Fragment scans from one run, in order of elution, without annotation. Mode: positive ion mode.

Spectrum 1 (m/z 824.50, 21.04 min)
Dominant:
810.5983 / 808.5861 / 811.6108 / 184.0725 / 806.5660 / 809.5865 / 822.5424 / 820.5263
Intermediate:
812.6149 / 807.5694

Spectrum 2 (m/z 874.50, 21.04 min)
Dominant:
855.5468 / 856.5715 / 850.5989 / 857.5472
Intermediate:
796.5201 / 862.6199 / 872.5602 / 859.5197 / 599.5033 / 865.5356

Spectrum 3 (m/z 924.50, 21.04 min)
Dominant:
922.6539 / 910.5801 / 914.5485 / 900.5737 / 907.5222 / 912.6048 / 487.3380 / 907.2457 / 904.5870 / 527.3045

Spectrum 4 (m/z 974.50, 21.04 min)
Dominant:
547.3298 / 531.3574 / 489.3437 / 503.3082 / 563.3124 / 509.3839 / 505.3305 / 526.3392 / 529.3160 / 964.7152

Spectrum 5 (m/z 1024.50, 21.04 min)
Dominant:
547.3378 / 525.3548 / 531.3578 / 533.3817 / 563.3110 / 553.3404 / 1019.6619 / 509.3748 / 1022.6142
Intermediate:
1007.6599

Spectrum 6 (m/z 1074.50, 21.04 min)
Dominant:
1059.6801 / 613.3344 / 1060.6813 / 547.3293 / 1055.5619 / 563.3080 / 1057.7202 / 1067.7351 / 1053.6986 / 1067.6617

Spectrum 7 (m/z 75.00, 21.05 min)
Dominant:
59.0481
Minor:
53.0009 / 61.0297 / 69.0429 / 53.0363 / 60.0492 / 70.0625 / 58.0634 / 72.0784 / 67.0464

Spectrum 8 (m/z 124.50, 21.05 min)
Dominant:
59.0486 / 118.0864
Intermediate:
65.0382 / 58.0648 / 121.0279 / 122.0983 / 93.0576 / 108.0807 / 107.0770 / 77.0379

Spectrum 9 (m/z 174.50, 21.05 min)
Dominant:
158.1531
Intermediate:
149.0229 / 158.0956 / 102.0893 / 93.0603
Minor:
135.1023 / 170.0911 / 135.0438 / 157.0844 / 55.0548

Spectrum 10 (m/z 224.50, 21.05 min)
Dominant:
205.1582 / 149.0224
Intermediate:
119.0852 / 135.1148 / 121.0995 / 217.1068 / 220.1791 / 219.1760 / 159.0644 / 81.0680

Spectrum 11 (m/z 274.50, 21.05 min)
Dominant:
149.0235
Minor:
150.0276 / 205.0871 / 256.3007 / 251.2005 / 263.2369 / 81.0703 / 67.0541 / 121.0277 / 57.0700

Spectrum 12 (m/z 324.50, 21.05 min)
Dominant:
304.3022 / 151.1034 / 289.2678 / 263.2379 / 277.2163 / 253.2188 / 281.2492 / 285.2418 / 147.0812
Intermediate:
319.2738

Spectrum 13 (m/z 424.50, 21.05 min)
Dominant:
413.3046 / 414.3033 / 415.3402 / 405.3284
Intermediate:
387.3170 / 419.3162 / 403.3233 / 401.3101 / 377.3063 / 421.3384

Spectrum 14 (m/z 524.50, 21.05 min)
Dominant:
509.3812 / 505.3300 / 503.3146
Intermediate:
507.3533 / 501.3935 / 493.3877 / 510.3860 / 511.3951 / 519.4028 / 506.3357

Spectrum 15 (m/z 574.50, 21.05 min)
Dominant:
557.3713 / 559.3947
Intermediate:
551.3748 / 562.4238 / 558.3793 / 561.4055 / 560.4044 / 563.3245 / 519.4010 / 537.4120

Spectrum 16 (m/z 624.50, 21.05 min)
Dominant:
604.3876 / 610.1890 / 619.4835 / 615.4626 / 605.3926 / 621.4177 / 607.4498 / 355.0717 / 611.1899 / 614.4811

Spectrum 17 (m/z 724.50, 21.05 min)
Dominant:
701.5549 / 184.0716 / 702.5578
Intermediate:
703.5585 / 680.4383
Minor:
185.0756 / 704.5470 / 681.4424 / 664.4616 / 713.4941

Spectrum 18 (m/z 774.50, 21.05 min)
Dominant:
758.5672 / 759.5706
Intermediate:
760.5793 / 184.0717 / 761.5821
Minor:
185.0753 / 767.4894 / 737.4470 / 766.5727 / 762.5897

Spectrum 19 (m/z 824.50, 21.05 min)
Dominant:
810.6006 / 808.5854 / 811.6180 / 822.5422 / 184.0728 / 806.5698 / 809.5905
Intermediate:
820.5285 / 807.5706 / 821.5358

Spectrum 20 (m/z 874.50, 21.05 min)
Dominant:
856.5645 / 855.5318 / 796.5172 / 872.5556 / 859.5213 / 861.5097
Intermediate:
871.4888 / 866.5297 / 852.5515 / 865.5090

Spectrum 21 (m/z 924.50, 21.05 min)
Dominant:
922.6581 / 908.6608 / 900.5797 / 902.5840 / 919.6216 / 922.5752 / 479.3130 / 922.0067 / 901.5281 / 489.3567

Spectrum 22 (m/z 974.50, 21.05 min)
Dominant:
487.3411 / 965.6880 / 547.3480 / 505.3286 / 543.2934 / 531.3588 / 541.2604 / 527.3184 / 965.5565 / 549.3474

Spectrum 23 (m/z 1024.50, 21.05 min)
Dominant:
547.3372 / 531.3707 / 1005.6353 / 1008.7195 / 1011.6938 / 563.3248 / 1007.6467 / 739.5168 / 525.3527 / 1004.5972

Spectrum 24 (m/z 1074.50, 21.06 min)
Dominant:
1057.7271 / 796.5443 / 1065.7106 / 1064.7080 / 1053.7219 / 739.5081 / 613.3380 / 1059.6974 / 573.3331 / 1071.6494

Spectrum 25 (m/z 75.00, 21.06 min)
Dominant:
59.0483
Intermediate:
53.0011
Minor:
69.0431 / 60.0479 / 61.0283 / 58.0624 / 70.0642 / 58.8790 / 51.0213 / 60.0788

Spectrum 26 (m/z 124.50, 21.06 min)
Dominant:
59.0500 / 118.0866
Intermediate:
58.0654 / 65.0380 / 122.0966 / 121.0285 / 73.0642 / 120.0772 / 77.0397 / 93.0592

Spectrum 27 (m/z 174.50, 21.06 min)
Dominant:
158.1535
Intermediate:
149.0231 / 69.0693 / 135.0450
Minor:
102.0898 / 135.1161 / 65.0374 / 158.0979 / 162.1145 / 91.0535

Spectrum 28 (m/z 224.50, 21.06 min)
Dominant:
205.1584 / 149.0231
Intermediate:
93.0678 / 81.0688 / 220.1826 / 217.1095 / 207.1698 / 159.0640 / 221.1521 / 91.0520

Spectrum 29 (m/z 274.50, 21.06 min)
Dominant:
149.0228
Minor:
150.0251 / 256.2995 / 205.0866 / 81.0693 / 57.0694 / 67.0530 / 95.0841 / 263.2368 / 270.2778

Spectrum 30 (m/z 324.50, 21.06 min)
Dominant:
304.2977 / 151.0964 / 253.2144 / 147.0785 / 319.2779 / 307.2364 / 277.2148 / 57.0687 / 315.2283
Intermediate:
91.0525

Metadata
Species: Homo sapiens
Instrument: TripleTOF 5600+
Material: serum
Method: SWATH positive mode
Clinical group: NASH without carcinoma
Data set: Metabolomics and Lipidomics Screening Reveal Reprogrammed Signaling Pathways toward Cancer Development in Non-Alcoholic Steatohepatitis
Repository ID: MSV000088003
